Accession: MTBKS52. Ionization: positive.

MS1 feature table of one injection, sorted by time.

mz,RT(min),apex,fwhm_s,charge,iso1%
380.322,16.12,1.2e1,4,-,-
607.589,16.13,4.8e1,19,-,-
701.654,16.13,1.7e1,3,-,-
642.589,16.13,3.0e1,9,-,-
384.346,16.13,1.8e1,7,-,-
574.522,16.14,5.3e1,17,-,-
616.571,16.14,4.5e1,10,-,-
140.996,16.14,3.4e1,15,-,-
656.608,16.14,3.2e1,11,-,-
549.512,16.14,3.0e1,11,-,-
635.610,16.14,2.9e1,3,-,-
182.966,16.14,2.9e1,3,-,-
685.632,16.14,1.3e1,5,-,-
650.651,16.15,4.3e1,4,-,-
551.530,16.15,4.2e1,4,-,-
143.959,16.15,3.9e1,23,-,-
579.557,16.15,3.8e1,6,-,-
112.088,16.15,2.6e1,5,-,-
663.652,16.15,2.3e1,10,-,-
577.373,16.16,1.4e1,5,-,-
610.625,16.17,5.2e1,6,-,-
182.191,16.17,3.9e1,7,-,-
633.596,16.17,2.9e1,11,-,-
698.642,16.17,2.1e1,4,-,-
643.590,16.17,2.0e1,5,-,-
113.018,16.17,2.0e1,6,-,-
589.543,16.18,3.4e1,5,-,-
553.532,16.18,3.1e1,4,-,-
354.375,16.18,2.5e1,4,-,-
223.987,16.18,2.4e1,7,-,-
407.330,16.18,2.0e1,4,-,-
738.650,16.18,1.3e1,5,-,-
391.281,16.18,1.3e1,4,-,-
551.516,16.19,3.9e1,8,-,-
522.491,16.19,3.9e1,5,-,-
399.308,16.19,2.3e1,8,-,-
528.544,16.19,1.7e1,6,-,-
452.383,16.19,1.4e1,4,-,-
652.661,16.19,3.8e1,10,-,-
688.666,16.19,3.1e1,5,-,-
182.187,16.19,3.0e1,4,-,-
703.685,16.19,2.4e1,6,-,-
102.128,16.19,2.2e1,22,-,-
112.514,16.19,1.9e1,7,-,-
665.418,16.19,1.4e1,4,-,-
574.527,16.20,3.2e1,4,-,-
690.679,16.20,3.0e1,4,-,-
520.476,16.20,2.3e1,4,-,-
557.468,16.20,1.7e1,4,-,-
102.093,16.20,1.3e1,6,-,-
624.626,16.21,5.4e1,3,-,-
636.622,16.21,4.8e1,4,-,-
577.538,16.21,4.0e1,6,-,-
560.517,16.21,3.3e1,7,-,-
603.555,16.21,3.0e1,4,-,-
651.646,16.21,2.7e1,9,-,-
612.625,16.21,2.3e1,6,-,-
223.992,16.21,1.7e1,6,-,-
531.446,16.21,1.7e1,6,-,-
284.908,16.21,1.6e1,4,-,-
619.413,16.21,1.5e1,7,-,-
527.418,16.21,1.3e1,3,-,-
605.571,16.22,4.2e1,5,-,-
565.546,16.22,4.1e1,14,-,-
595.583,16.22,3.5e1,3,-,-
112.088,16.22,2.6e1,4,-,-
245.879,16.22,1.7e1,6,-,-
105.954,16.22,1.0e1,3,-,-
644.599,16.23,4.5e1,9,-,-
184.987,16.23,4.3e1,9,-,-
510.493,16.23,3.5e1,7,-,-
310.311,16.23,3.2e1,4,-,-
508.481,16.23,3.2e1,4,-,-
649.643,16.23,2.9e1,4,-,-
672.640,16.23,2.7e1,5,-,-
527.536,16.23,2.0e1,4,-,-
438.382,16.23,1.6e1,5,-,-
410.338,16.23,1.3e1,5,-,-
554.560,16.24,5.3e1,5,-,-
536.511,16.24,5.1e1,9,-,-
567.555,16.24,4.7e1,8,-,-
560.502,16.24,4.7e1,10,-,-
553.545,16.24,4.0e1,4,-,-
522.497,16.24,3.9e1,4,-,-
575.521,16.24,3.2e1,5,-,-
937.585,16.24,2.2e1,4,-,-
481.306,16.24,1.9e1,3,-,-
679.677,16.24,1.6e1,4,-,-
250.175,16.24,1.5e1,4,-,-
746.756,16.24,1.4e1,4,-,-
406.329,16.24,5.0e1,7,-,-
631.584,16.24,3.3e1,10,-,-
413.267,16.24,2.7e1,7,-,-
136.023,16.24,2.0e1,13,-,-
524.516,16.25,5.1e1,4,-,-
663.650,16.25,2.8e1,4,-,-
445.319,16.25,2.5e1,6,-,-
665.660,16.25,2.2e1,3,-,-
357.255,16.26,3.5e1,20,-,-
623.620,16.26,3.4e1,5,-,-
601.538,16.26,3.0e1,6,-,-
602.557,16.27,4.9e1,5,-,-
692.685,16.27,3.4e1,4,-,-
424.379,16.27,1.9e1,3,-,-
583.606,16.27,1.6e1,3,-,-
579.552,16.28,5.4e1,9,-,-
146.982,16.28,4.5e1,46,-,-
658.621,16.28,3.8e1,5,-,-
587.516,16.28,2.7e1,16,-,-
182.958,16.28,2.3e1,5,-,-
511.499,16.28,2.0e1,5,-,-
105.956,16.28,1.8e1,10,-,-
335.282,16.28,1.4e1,5,-,-
429.312,16.29,2.8e1,8,-,-
715.180,16.29,1.7e1,8,-,-
576.537,16.30,4.9e1,4,-,-
540.538,16.30,4.4e1,14,-,-
589.550,16.30,3.1e1,7,-,-
535.493,16.30,2.9e1,4,-,-
570.587,16.30,2.7e1,4,-,-
612.638,16.30,2.3e1,3,-,-
597.598,16.30,2.2e1,4,-,-
650.644,16.30,5.3e1,20,-,-
576.546,16.30,5.3e1,3,-,-
610.624,16.30,5.0e1,6,-,-
624.608,16.30,4.1e1,4,-,-
595.578,16.30,3.9e1,6,-,-
551.516,16.30,3.8e1,6,-,-
605.578,16.30,3.8e1,4,-,-
508.473,16.30,2.9e1,16,-,-
555.546,16.30,2.3e1,6,-,-
938.602,16.30,1.2e1,6,-,-
674.643,16.31,5.0e1,3,-,-
603.553,16.31,4.6e1,4,-,-
649.632,16.31,3.5e1,5,-,-
483.459,16.31,1.4e1,8,-,-
660.633,16.32,5.2e1,17,-,-
644.606,16.32,4.2e1,4,-,-
607.578,16.32,3.7e1,4,-,-
591.561,16.32,3.7e1,7,-,-
480.437,16.32,2.2e1,6,-,-
584.610,16.32,2.1e1,5,-,-
521.473,16.32,1.9e1,5,-,-
186.983,16.32,1.6e1,5,-,-
676.654,16.33,4.7e1,7,-,-
621.606,16.33,4.3e1,10,-,-
577.548,16.33,3.7e1,7,-,-
619.593,16.33,3.1e1,7,-,-
613.521,16.33,2.2e1,5,-,-
498.504,16.33,2.1e1,4,-,-
627.543,16.33,2.0e1,5,-,-
250.178,16.33,1.6e1,4,-,-
457.335,16.33,1.2e1,9,-,-
142.992,16.33,1.0e1,2,-,-
538.532,16.34,5.0e1,9,-,-
662.645,16.34,4.6e1,27,-,-
591.545,16.34,4.1e1,6,-,-
720.719,16.34,2.7e1,5,-,-
533.457,16.34,2.2e1,6,-,-
928.232,16.34,1.1e1,8,-,-
609.602,16.35,3.7e1,10,-,-
621.596,16.35,3.1e1,6,-,-
336.321,16.35,3.1e1,6,-,-
535.474,16.35,2.9e1,5,-,-
519.446,16.35,2.4e1,11,-,-
714.674,16.35,2.1e1,5,-,-
514.526,16.35,1.8e1,5,-,-
536.504,16.35,4.7e1,3,-,-
522.495,16.35,4.5e1,6,-,-
581.577,16.35,4.3e1,13,-,-
546.501,16.35,2.9e1,10,-,-
243.890,16.35,1.9e1,5,-,-
704.549,16.35,1.2e1,5,-,-
480.447,16.35,1.1e1,4,-,-
518.456,16.36,1.8e1,6,-,-
124.084,16.36,1.0e1,7,-,-
182.964,16.37,2.5e1,7,-,-
639.647,16.37,1.9e1,5,-,-
102.093,16.37,1.4e1,5,-,-
616.573,16.38,4.9e1,12,-,-
605.567,16.38,4.3e1,3,-,-
560.513,16.38,3.4e1,3,-,-
413.266,16.38,2.9e1,8,-,-
671.624,16.38,2.1e1,4,-,-
527.527,16.38,1.9e1,3,-,-
170.096,16.38,1.2e1,3,-,-
690.688,16.39,3.9e1,4,-,-
567.564,16.39,3.8e1,3,-,-
445.309,16.39,2.6e1,4,-,-
610.618,16.40,4.3e1,10,-,-
603.545,16.40,3.1e1,2,-,-
111.517,16.40,1.8e1,6,-,-
136.021,16.40,1.5e1,9,-,-
607.586,16.40,4.8e1,6,-,-
538.525,16.40,4.7e1,4,-,-
615.542,16.40,3.6e1,5,-,-
520.480,16.40,2.5e1,12,-,-
533.476,16.40,2.3e1,8,-,-
521.482,16.40,2.0e1,5,-,-
595.591,16.41,4.3e1,7,-,-
